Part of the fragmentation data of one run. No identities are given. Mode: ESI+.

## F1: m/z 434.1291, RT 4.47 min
mz,intensity
253.0945,88
209.1033,45
160.0370,999
138.0562,224
116.0471,49

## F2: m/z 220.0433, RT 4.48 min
mz,intensity
176.0615,507
161.0323,138
149.0384,207
134.0487,207
132.0695,999
99.9812,207
98.9791,933
93.0601,207
87.0401,138
71.9553,138

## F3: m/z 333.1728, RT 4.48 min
mz,intensity
333.1740,558
281.0520,116
265.0225,77
192.0317,77
160.0388,999
138.0562,77
121.0037,77
116.0471,945
85.0302,116
83.0886,77

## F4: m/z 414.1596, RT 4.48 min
mz,intensity
253.0923,63
160.0370,999
139.0652,65
138.0579,224

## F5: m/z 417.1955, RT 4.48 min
mz,intensity
373.1971,162
333.1791,641
297.0772,81
280.1057,81
209.1033,81
160.0370,999
118.0845,81
116.0456,162
71.0890,41
59.0618,41

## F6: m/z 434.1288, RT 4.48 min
mz,intensity
297.0821,70
253.0900,57
160.0388,999
116.0486,100

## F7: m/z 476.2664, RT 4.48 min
mz,intensity
417.1958,999
333.1740,281
160.0370,188

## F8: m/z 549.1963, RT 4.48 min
mz,intensity
476.3310,177
417.1901,969
333.1791,89
275.1023,458
231.1060,89
221.0490,44
160.0405,133
152.0730,89
138.0579,999
94.0673,89

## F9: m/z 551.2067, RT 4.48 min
mz,intensity
297.0821,999
253.0923,180
160.0388,372
138.0562,77

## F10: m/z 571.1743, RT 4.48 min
mz,intensity
297.0845,999
253.0900,161
160.0352,405
119.0929,70
118.0921,93

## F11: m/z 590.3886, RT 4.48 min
mz,intensity
297.0797,62
138.0562,999

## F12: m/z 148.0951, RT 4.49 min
mz,intensity
118.0906,87
100.0810,121
71.0771,44
59.0769,304
58.0670,999

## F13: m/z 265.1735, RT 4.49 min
mz,intensity
148.1014,234
139.0619,77
138.0595,289
129.0796,46
118.0860,999
103.0065,222
84.9991,61
59.0758,46
58.0670,46

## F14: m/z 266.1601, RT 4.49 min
mz,intensity
138.0562,999
118.0860,114
112.0895,348
70.0678,319

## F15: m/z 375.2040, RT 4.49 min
mz,intensity
333.1817,156
238.1032,78
214.1403,78
199.0545,562
198.1495,78
155.0683,78
138.0562,117
121.0022,78
118.0891,999
94.0659,78

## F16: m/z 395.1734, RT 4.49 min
mz,intensity
138.0562,999
118.0891,51

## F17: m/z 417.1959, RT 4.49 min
mz,intensity
417.1930,995
373.1998,194
333.1791,999
300.2002,77
160.0334,474
138.0595,77
118.0875,116
116.0471,219
94.0686,77

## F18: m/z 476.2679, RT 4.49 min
mz,intensity
417.1872,999
333.1740,301
160.0388,56

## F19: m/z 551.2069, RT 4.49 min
mz,intensity
476.3157,239
417.1958,999
333.1843,96
297.0797,852
253.0990,144
221.0867,48
180.1479,48
160.0370,239
140.0613,48
138.0546,96

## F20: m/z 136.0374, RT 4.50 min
mz,intensity
109.0133,999
93.0614,245
92.0258,61
91.0591,61
80.0553,61
77.0403,184
68.9816,61
65.0420,245
53.0459,61
51.0217,61

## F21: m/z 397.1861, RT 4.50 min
mz,intensity
280.1667,175
221.0343,203
177.0491,48
162.0216,48
140.0695,999
139.0618,72
138.0528,547
128.0724,72
118.0875,72
96.0855,72

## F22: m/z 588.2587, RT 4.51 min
mz,intensity
588.2560,999
545.2121,616
527.2048,195
471.2959,97
465.2566,146
447.2417,380
391.2123,97
160.0422,146
138.0561,146
118.0890,97

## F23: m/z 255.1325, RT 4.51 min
mz,intensity
138.0561,999

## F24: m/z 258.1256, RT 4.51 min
mz,intensity
199.0524,843
181.0410,771
153.0484,85
141.0726,254
140.0712,216
139.0337,387
138.0561,999
118.0829,107
114.0934,191
96.0814,109

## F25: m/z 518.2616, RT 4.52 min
mz,intensity
518.2571,999
372.9390,117
333.1815,117
202.0654,175
138.0578,175
127.0361,58
118.0859,117
116.0516,117
115.0395,117
85.0314,117

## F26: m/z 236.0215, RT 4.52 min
mz,intensity
209.1703,51
192.0394,76
138.0562,76
124.1103,51
119.0883,861
118.0875,999
100.1161,276
98.9777,314
59.0736,76

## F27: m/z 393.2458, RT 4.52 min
mz,intensity
393.2440,999
236.0390,17
171.0795,17
167.0869,17
158.1104,17
152.0435,17
149.0280,17
138.0545,257
119.0944,17
94.0659,17

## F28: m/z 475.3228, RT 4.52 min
mz,intensity
475.3223,999
393.2412,37
249.1595,10
118.0890,10

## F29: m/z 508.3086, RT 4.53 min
mz,intensity
508.3050,132
475.3223,999
249.1617,66
138.0545,370
94.0645,66

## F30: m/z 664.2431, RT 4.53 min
mz,intensity
633.1827,999
590.1868,169
547.1761,56
544.0053,56
508.2289,56
481.0009,56
367.1838,56
332.1461,225
257.0759,56
138.0611,56

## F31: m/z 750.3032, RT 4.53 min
mz,intensity
750.2947,999
747.9793,19
633.1933,46
550.2440,9
549.2358,28
509.2432,28
242.0638,128
141.0475,9
127.0377,9
97.0827,9

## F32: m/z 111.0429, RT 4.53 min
mz,intensity
96.0649,250
82.0619,250
65.0420,250
63.9417,214
56.0502,214
55.0573,999
54.0371,214
43.0222,250
42.0370,500
41.0426,214

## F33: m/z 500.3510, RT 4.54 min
mz,intensity
455.3497,288
453.3339,833
435.3278,144
379.9899,144
336.9706,216
210.1612,144
130.1001,999
112.0865,360
70.0677,288
59.0520,144

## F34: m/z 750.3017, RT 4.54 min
mz,intensity
750.2909,999
549.2391,27
509.2464,14
455.3317,9
242.0572,65
127.0298,9

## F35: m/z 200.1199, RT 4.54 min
mz,intensity
154.0411,53
141.0476,53
127.0346,396
119.0745,58
98.9763,999
56.0524,68
54.9875,65

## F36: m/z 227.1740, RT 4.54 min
mz,intensity
100.1148,999
83.0861,113
55.0573,191

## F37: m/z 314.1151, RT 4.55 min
mz,intensity
299.0618,57
283.0320,57
281.0544,999
265.0202,220
157.0432,120
141.0493,99
118.0860,185
98.0627,57
82.9990,43
73.0478,43

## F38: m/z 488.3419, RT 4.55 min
mz,intensity
443.3218,58
371.1882,87
118.0875,999
112.0880,58

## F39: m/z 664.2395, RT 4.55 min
mz,intensity
664.2444,266
633.1901,999
616.1492,266
590.1904,533
544.0875,133
530.1519,133
488.1872,266
371.1855,133
133.0856,114
118.0875,266

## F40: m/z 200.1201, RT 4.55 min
mz,intensity
154.0393,61
141.0526,66
127.0346,312
119.0730,52
98.9763,999
58.0681,42
56.0524,64
54.9875,123

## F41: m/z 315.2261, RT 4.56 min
mz,intensity
282.0494,999
266.0162,139
183.0281,92
170.1599,92
158.0521,92
156.1393,92
126.0986,92
114.0935,92
100.0768,185
88.1145,92

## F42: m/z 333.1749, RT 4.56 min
mz,intensity
333.1740,999
330.1286,500
315.1787,500
282.0518,500
130.0681,250
119.0899,999
118.0891,999
105.0374,250
101.0562,250
98.9833,250

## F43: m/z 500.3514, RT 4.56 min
mz,intensity
455.3529,261
454.3399,156
371.2532,104
355.2380,104
211.1525,104
210.1470,156
130.0986,999
118.0906,156
112.0880,209
70.0654,261

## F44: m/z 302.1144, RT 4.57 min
mz,intensity
183.0225,999
140.0680,395
139.0338,644
129.0461,395
128.0710,296
114.0965,296
96.0443,296
70.0666,296
60.0857,296
58.0692,296

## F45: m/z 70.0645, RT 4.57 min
mz,intensity
68.0522,666
43.0582,999
42.0134,285
41.6625,285
41.0417,666

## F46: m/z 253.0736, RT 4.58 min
mz,intensity
142.1010,151
139.0322,999
138.0579,151
128.0408,151
127.0330,151
124.0916,151
123.0777,151
118.0906,227
112.0881,151
56.0513,151

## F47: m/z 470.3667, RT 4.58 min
mz,intensity
453.3402,999
435.3398,223
336.2231,49
210.1532,122
209.1582,73
112.0866,49
100.1134,49

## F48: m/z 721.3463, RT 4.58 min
mz,intensity
721.3416,758
560.2777,517
542.2700,310
531.3143,310
453.3462,999
435.3252,517
399.2080,310
370.2549,310
144.0627,207
126.0545,207

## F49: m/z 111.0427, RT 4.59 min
mz,intensity
96.0718,333
83.0630,333
82.0569,999
70.0454,333
69.0598,333
65.0432,333
56.0566,333
55.0573,666
42.0407,285
41.0435,333

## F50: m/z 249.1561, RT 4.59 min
mz,intensity
249.1574,999
178.0679,599
166.0062,599
148.1015,599
147.9920,999
120.0919,599
118.0845,799
85.0315,400
70.0678,400
58.0681,599

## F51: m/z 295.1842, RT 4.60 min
mz,intensity
148.0963,999
118.0937,41
107.0489,41

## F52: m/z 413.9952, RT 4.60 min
mz,intensity
306.9948,57
288.9828,999
163.9773,64

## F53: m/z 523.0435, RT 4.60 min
mz,intensity
398.0211,164
288.9781,82
273.0156,619
148.0040,999

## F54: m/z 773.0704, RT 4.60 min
mz,intensity
773.0602,95
750.2952,310
648.0466,119
523.0415,999
398.0323,187

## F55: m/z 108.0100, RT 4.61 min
mz,intensity
93.0574,999
81.0556,856
80.0717,856
40.0298,856

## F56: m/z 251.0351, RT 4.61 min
mz,intensity
126.0245,999
108.0135,152
44.0523,47

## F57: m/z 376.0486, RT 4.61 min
mz,intensity
126.0229,999
118.0891,88
108.0121,73

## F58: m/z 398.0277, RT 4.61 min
mz,intensity
273.0039,415
148.0040,999
126.0276,114

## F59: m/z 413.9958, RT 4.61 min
mz,intensity
306.9898,43
288.9804,999
273.0063,43
163.9755,128
148.0040,66

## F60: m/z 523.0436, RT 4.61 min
mz,intensity
398.0239,154
273.0179,633
251.0419,173
148.0057,999
126.0229,225

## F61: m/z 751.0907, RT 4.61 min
mz,intensity
626.0603,93
501.0632,999
376.0475,785
251.0352,739
126.0261,40

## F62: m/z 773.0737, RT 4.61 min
mz,intensity
751.2886,68
648.0464,49
523.0414,999
501.0632,45
398.0295,150
376.0394,57

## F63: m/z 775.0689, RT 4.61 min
mz,intensity
773.0367,43
650.0370,64
648.0393,43
525.0391,869
524.0543,43
523.0350,999
400.0253,133
398.0295,302
273.0063,64
148.0074,64

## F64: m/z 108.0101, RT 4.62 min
mz,intensity
93.0614,999
79.0539,999
66.0443,856
44.0551,999
42.0361,856

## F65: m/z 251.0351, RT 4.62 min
mz,intensity
126.0245,999
108.0135,167
44.0514,44

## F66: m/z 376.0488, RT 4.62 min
mz,intensity
126.0229,999
108.0135,41

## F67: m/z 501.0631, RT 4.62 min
mz,intensity
251.0397,773
126.0229,999

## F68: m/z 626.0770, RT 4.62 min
mz,intensity
376.0448,127
251.0375,999
126.0245,83

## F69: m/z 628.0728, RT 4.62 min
mz,intensity
378.0395,92
376.0503,137
253.0319,334
251.0375,999
126.0229,97

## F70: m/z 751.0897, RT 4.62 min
mz,intensity
626.0673,55
501.0569,779
376.0475,999
251.0352,431
126.0229,70

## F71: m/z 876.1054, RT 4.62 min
mz,intensity
751.2808,40
751.0806,99
626.0673,999
501.0601,515
376.0503,144
251.0375,80

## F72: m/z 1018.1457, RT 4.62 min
mz,intensity
1001.1138,203
876.0904,999
813.5872,102
751.0806,775
626.0638,221
501.0632,55

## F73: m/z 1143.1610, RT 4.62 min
mz,intensity
1126.1250,105
1001.1005,999
876.0821,483
751.0806,143

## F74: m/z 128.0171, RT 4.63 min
mz,intensity
66.9692,44
44.0533,999
42.0371,47

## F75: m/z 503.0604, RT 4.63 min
mz,intensity
253.0296,475
251.0352,473
128.0184,241
126.0229,999

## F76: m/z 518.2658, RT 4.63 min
mz,intensity
518.2637,89
251.0374,999
126.0245,285

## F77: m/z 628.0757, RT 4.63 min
mz,intensity
518.2604,95
378.0394,89
376.0502,70
253.0341,285
251.0374,999
126.0245,187

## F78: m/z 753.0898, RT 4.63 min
mz,intensity
628.0730,61
503.0563,999
502.0671,73
501.0569,520
378.0476,591
377.0537,61
376.0447,809
253.0363,346
251.0352,722
126.0229,183

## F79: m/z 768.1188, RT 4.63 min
mz,intensity
751.0881,72
626.0672,287
501.0600,999
376.0529,274
251.0352,459
126.0213,156

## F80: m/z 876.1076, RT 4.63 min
mz,intensity
751.0765,106
626.0707,999
501.0600,565
376.0447,72
251.0352,64

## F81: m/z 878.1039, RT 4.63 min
mz,intensity
753.0728,165
751.0765,104
628.0730,999
627.0732,59
626.0707,719
503.0563,486
501.0569,549
376.0393,73
251.0463,56

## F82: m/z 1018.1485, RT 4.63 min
mz,intensity
1001.1136,138
876.0985,999
813.5951,89
751.0804,612
626.0742,123

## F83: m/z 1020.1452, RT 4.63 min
mz,intensity
1003.1110,170
878.0920,999
877.0929,69
876.0985,369
815.5804,67
813.5911,79
753.0805,407
751.0843,311
628.0730,74
626.0602,66

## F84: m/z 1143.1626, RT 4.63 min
mz,intensity
1126.1060,106
1001.1047,999
938.5972,44
878.0962,47
876.0902,379
751.0881,81

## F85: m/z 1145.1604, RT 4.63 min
mz,intensity
1128.1110,129
1126.1154,55
1020.1174,55
1003.1021,999
1002.1098,50
1001.1047,556
878.0962,286
876.0902,345
753.0883,59
751.0804,50

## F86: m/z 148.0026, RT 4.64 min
mz,intensity
104.0747,56
74.0263,126
70.0301,56
60.0497,56
58.0691,999
45.0390,75
43.0213,56

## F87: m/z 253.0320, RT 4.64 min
mz,intensity
128.0200,803
126.0245,999
110.0089,172
108.0121,230
44.0523,125

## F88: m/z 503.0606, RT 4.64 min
mz,intensity
253.0319,493
251.0374,484
128.0200,352
126.0245,999

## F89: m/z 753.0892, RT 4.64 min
mz,intensity
628.0589,66
503.0594,999
502.0576,55
501.0569,428
378.0449,637
376.0529,656
253.0319,215
251.0396,461
128.0216,42
126.0245,136

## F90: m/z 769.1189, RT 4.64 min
mz,intensity
753.0690,110
751.0843,135
627.0732,206
626.0672,140
502.0639,484
501.0600,334
376.0529,184
253.0319,136
251.0374,999
126.0229,614

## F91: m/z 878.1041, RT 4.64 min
mz,intensity
753.0805,212
628.0695,999
627.0732,74
626.0742,539
503.0594,445
502.0639,95
501.0569,403
378.0503,52
376.0529,92
251.0419,174

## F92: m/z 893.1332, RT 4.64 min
mz,intensity
751.0843,534
688.5731,129
626.0707,999
501.0569,165
251.0330,102

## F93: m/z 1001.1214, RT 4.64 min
mz,intensity
876.0985,179
751.0804,999
688.5768,109
626.0742,703
501.0569,130
251.0374,67

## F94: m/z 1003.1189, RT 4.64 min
mz,intensity
878.0837,208
876.0778,114
753.0805,999
752.0936,56
751.0727,843
688.5916,71
628.0730,298
626.0637,539
503.0594,56
501.0600,122

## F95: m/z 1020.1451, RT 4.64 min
mz,intensity
1003.0932,183
878.0962,999
877.0846,50
876.0902,116
815.5884,108
814.5854,49
753.0805,536
752.0898,58
751.0804,161
628.0695,105

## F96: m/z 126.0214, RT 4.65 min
mz,intensity
44.0542,999

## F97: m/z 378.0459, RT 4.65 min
mz,intensity
128.0215,564
126.0244,999
80.9657,53
64.9740,66
44.0523,200

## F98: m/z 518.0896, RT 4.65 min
mz,intensity
251.0373,999
126.0244,288

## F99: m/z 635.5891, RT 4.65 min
mz,intensity
501.0598,43
376.0500,51
251.0351,999
126.0244,402

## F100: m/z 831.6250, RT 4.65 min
mz,intensity
751.0724,50
689.5762,48
627.0659,104
626.0669,102
564.5629,63
501.0598,87
376.0500,447
253.0340,69
251.0373,999
126.0228,259

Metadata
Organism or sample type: Haliotis discus hannai
Mass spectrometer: ABI Sciex 5600 TripleTOF
Study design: Juvenile Pacific abalone were acclimated at 10 °C or 30 °C for 62 days, then exposed to acute 31 °C heat stress. Hepatopancreas metabolomes were compared before and after heat exposure to study metabolic adaptation to heat.
Treatment: 31 °C acute heat for 3 hours
Acclimation: 30 °C for 62 days
Method: positive ion mode, HILIC
Material: hepatopancreas
Sample: heat exposure: group H exposure to 31°C for 3hours
Project: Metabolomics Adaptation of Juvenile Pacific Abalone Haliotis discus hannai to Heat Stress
